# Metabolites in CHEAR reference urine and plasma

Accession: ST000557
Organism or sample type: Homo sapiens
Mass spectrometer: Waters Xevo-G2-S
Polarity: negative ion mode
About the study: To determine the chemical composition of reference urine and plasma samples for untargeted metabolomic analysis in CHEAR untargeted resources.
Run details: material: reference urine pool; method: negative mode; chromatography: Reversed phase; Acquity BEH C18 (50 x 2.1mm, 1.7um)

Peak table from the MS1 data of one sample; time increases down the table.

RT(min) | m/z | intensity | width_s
5.33 | 336.864 | 3.7e3 | 5
5.35 | 752.158 | 2.5e4 | 7
5.35 | 496.057 | 1.4e4 | 4
5.35 | 974.247 | 1.1e4 | 5
5.35 | 302.065 | 8.4e3 | 6
5.35 | 355.088 | 6.7e3 | 9
5.35 | 453.056 | 5.6e3 | 7
5.35 | 768.133 | 4.6e3 | 4
5.35 | 312.994 | 3.9e3 | 21
5.35 | 462.097 | 3.8e3 | 11
5.35 | 455.008 | 3.7e3 | 10
5.35 | 451.003 | 3.7e3 | 10
5.35 | 525.007 | 3.6e3 | 8
5.35 | 358.988 | 3.4e3 | 10
5.36 | 333.059 | 2.6e4 | 7
5.36 | 753.173 | 9.1e3 | 10
5.36 | 368.988 | 3.3e3 | 10
5.36 | 829.160 | 3.2e3 | 9
5.38 | 358.094 | 2.2e4 | 5
5.38 | 269.089 | 9.6e3 | 5
5.38 | 389.037 | 5.8e3 | 6
5.38 | 242.115 | 4.8e3 | 4
5.38 | 285.003 | 3.9e3 | 6
5.40 | 679.231 | 2.2e4 | 7
5.40 | 496.100 | 1.6e4 | 5
5.40 | 298.994 | 4.1e3 | 19
5.40 | 268.986 | 4.1e3 | 9
5.40 | 310.990 | 3.4e3 | 8
5.40 | 637.020 | 3.3e3 | 18
5.40 | 314.879 | 3.2e3 | 16
5.40 | 405.022 | 3.2e3 | 18
5.41 | 387.083 | 2.6e4 | 5
5.41 | 286.105 | 1.1e4 | 4
5.41 | 846.246 | 1.1e4 | 6
5.41 | 289.116 | 9.8e3 | 4
5.41 | 567.076 | 9.6e3 | 4
5.41 | 398.132 | 7.0e3 | 6
5.41 | 753.194 | 6.2e3 | 17
5.41 | 334.994 | 4.6e3 | 23
5.41 | 392.994 | 3.7e3 | 25
5.41 | 378.994 | 3.7e3 | 8
5.41 | 449.011 | 3.5e3 | 10
5.43 | 203.104 | 2.3e4 | 4
5.43 | 417.001 | 5.4e3 | 24
5.43 | 332.998 | 4.7e3 | 10
5.43 | 583.026 | 4.3e3 | 6
5.43 | 247.000 | 4.2e3 | 9
5.43 | 459.004 | 3.7e3 | 9
5.43 | 178.842 | 3.3e3 | 36
5.45 | 225.099 | 2.4e4 | 12
5.45 | 484.068 | 1.4e4 | 4
5.45 | 468.105 | 9.4e3 | 4
5.45 | 385.104 | 6.7e3 | 8
5.45 | 358.995 | 5.4e3 | 7
5.45 | 287.137 | 5.0e3 | 7
5.45 | 276.992 | 5.0e3 | 47
5.45 | 354.987 | 4.4e3 | 22
5.45 | 540.991 | 4.3e3 | 11
5.45 | 389.003 | 3.5e3 | 9
5.45 | 483.075 | 3.5e3 | 6
5.46 | 424.079 | 1.3e4 | 8
5.46 | 336.869 | 6.3e3 | 8
5.46 | 300.995 | 5.5e3 | 14
5.46 | 322.997 | 4.7e3 | 8
5.46 | 421.036 | 4.5e3 | 10
5.46 | 308.100 | 4.3e3 | 7
5.46 | 391.006 | 3.9e3 | 23
5.46 | 434.993 | 3.5e3 | 10
5.46 | 318.987 | 3.5e3 | 5
5.46 | 420.987 | 3.2e3 | 6
5.46 | 418.994 | 3.2e3 | 19
5.48 | 221.060 | 2.8e4 | 3
5.48 | 341.008 | 8.0e3 | 8
5.48 | 819.297 | 7.8e3 | 5
5.48 | 200.937 | 5.4e3 | 28
5.48 | 353.900 | 5.3e3 | 25
5.48 | 192.990 | 4.7e3 | 82
5.48 | 369.000 | 4.4e3 | 11
5.48 | 422.994 | 4.3e3 | 9
5.48 | 220.985 | 4.2e3 | 27
5.48 | 252.991 | 4.1e3 | 37
5.48 | 355.013 | 3.9e3 | 13
5.48 | 235.000 | 3.9e3 | 11
5.48 | 291.010 | 3.3e3 | 9
5.48 | 449.001 | 3.3e3 | 7
5.50 | 218.904 | 7.3e3 | 13
5.50 | 153.869 | 6.5e3 | 8
5.50 | 342.988 | 5.5e3 | 8
5.50 | 187.006 | 4.6e3 | 31
5.50 | 286.993 | 4.2e3 | 11
5.50 | 502.997 | 3.5e3 | 19
5.50 | 390.990 | 3.2e3 | 11
5.50 | 372.990 | 3.2e3 | 8
5.52 | 356.985 | 5.0e3 | 10
5.52 | 298.997 | 4.2e3 | 26
5.52 | 224.998 | 4.2e3 | 46
5.52 | 567.013 | 3.9e3 | 12
5.52 | 343.001 | 3.9e3 | 24
5.52 | 248.998 | 3.7e3 | 20
5.52 | 316.981 | 3.7e3 | 10
5.52 | 499.005 | 3.6e3 | 19
5.52 | 435.000 | 3.1e3 | 15
5.53 | 336.987 | 2.6e4 | 5
5.53 | 358.967 | 1.8e4 | 5
5.53 | 390.904 | 1.1e4 | 4
5.53 | 151.984 | 7.4e3 | 4
5.53 | 168.988 | 6.8e3 | 38
5.53 | 317.008 | 3.6e3 | 14
5.53 | 537.014 | 3.6e3 | 8
5.53 | 517.004 | 3.5e3 | 26
5.55 | 260.998 | 9.6e3 | 6
5.55 | 621.010 | 3.8e3 | 20
5.57 | 288.989 | 6.9e3 | 30
5.57 | 367.007 | 4.7e3 | 17
5.57 | 420.999 | 4.5e3 | 20
5.57 | 401.010 | 4.0e3 | 12
5.57 | 240.989 | 3.6e3 | 43
5.57 | 427.003 | 3.2e3 | 6
5.57 | 204.987 | 3.2e3 | 19
5.58 | 513.152 | 1.8e4 | 10
5.58 | 207.045 | 1.0e4 | 7
5.58 | 415.184 | 9.4e3 | 8
5.58 | 499.120 | 7.0e3 | 4
5.58 | 242.988 | 6.5e3 | 81
5.58 | 272.996 | 4.7e3 | 28
5.58 | 226.995 | 4.7e3 | 24
5.58 | 269.005 | 3.5e3 | 18
5.58 | 383.003 | 3.4e3 | 8
5.60 | 243.848 | 1.8e4 | 26
5.60 | 356.996 | 8.0e3 | 16
5.60 | 179.884 | 6.7e3 | 25
5.60 | 304.984 | 4.6e3 | 28
5.60 | 302.990 | 4.3e3 | 10
5.60 | 331.006 | 4.2e3 | 13
5.60 | 359.003 | 4.0e3 | 28
5.60 | 258.999 | 3.7e3 | 5
5.60 | 611.046 | 3.6e3 | 9
5.60 | 321.001 | 3.4e3 | 17
5.62 | 132.868 | 1.8e4 | 46
5.62 | 454.089 | 1.6e4 | 4
5.62 | 862.255 | 1.4e4 | 4
5.62 | 877.265 | 9.3e3 | 5
5.62 | 218.900 | 7.2e3 | 5
5.62 | 284.997 | 5.8e3 | 13
5.62 | 326.991 | 5.6e3 | 11
5.62 | 259.022 | 5.0e3 | 32
5.62 | 232.883 | 4.8e3 | 27
5.62 | 356.121 | 4.8e3 | 4
5.62 | 250.995 | 4.7e3 | 30
5.62 | 377.001 | 4.6e3 | 12
5.62 | 330.848 | 4.2e3 | 27
5.62 | 155.866 | 4.2e3 | 16
5.62 | 236.998 | 3.6e3 | 6
5.62 | 503.055 | 3.5e3 | 7
5.64 | 495.116 | 3.2e4 | 4
5.64 | 513.083 | 1.9e4 | 11
5.64 | 397.149 | 1.3e4 | 3
5.64 | 193.899 | 1.0e4 | 39
5.64 | 368.052 | 9.2e3 | 19
5.64 | 414.846 | 4.6e3 | 9
5.64 | 286.999 | 4.1e3 | 10
5.64 | 497.019 | 3.9e3 | 7
5.64 | 633.041 | 3.7e3 | 12
5.64 | 398.998 | 3.4e3 | 8
5.64 | 96.937 | 3.3e3 | 27
5.64 | 468.997 | 3.3e3 | 21
5.64 | 598.998 | 3.3e3 | 21
5.64 | 547.018 | 3.3e3 | 6
5.66 | 237.889 | 1.0e4 | 38
5.66 | 405.080 | 8.4e3 | 13
5.66 | 431.030 | 5.4e3 | 4
5.66 | 391.000 | 4.9e3 | 19
5.66 | 505.012 | 4.6e3 | 25
5.66 | 268.983 | 3.7e3 | 12
5.66 | 318.983 | 3.5e3 | 14
5.66 | 396.987 | 3.5e3 | 12
5.66 | 381.002 | 3.4e3 | 8
5.66 | 633.017 | 3.4e3 | 10
5.67 | 254.983 | 1.8e4 | 38
5.67 | 317.147 | 1.4e4 | 8
5.67 | 161.093 | 1.1e4 | 4
5.67 | 752.250 | 1.1e4 | 4
5.67 | 482.085 | 6.0e3 | 5
5.67 | 473.003 | 4.6e3 | 13
5.67 | 454.993 | 4.4e3 | 7
5.67 | 262.994 | 4.3e3 | 35
5.67 | 450.997 | 4.2e3 | 12
5.67 | 380.986 | 3.9e3 | 11
5.67 | 453.001 | 3.8e3 | 9
5.67 | 681.025 | 3.5e3 | 9
5.69 | 415.116 | 2.2e4 | 9
5.69 | 449.012 | 4.9e3 | 9
5.69 | 247.001 | 4.9e3 | 18
5.69 | 374.991 | 4.3e3 | 14
5.69 | 247.842 | 4.1e3 | 24
5.69 | 335.001 | 4.1e3 | 10
5.69 | 567.002 | 4.0e3 | 14
5.69 | 292.984 | 3.8e3 | 11
5.69 | 312.950 | 3.8e3 | 35
5.69 | 597.006 | 3.7e3 | 10
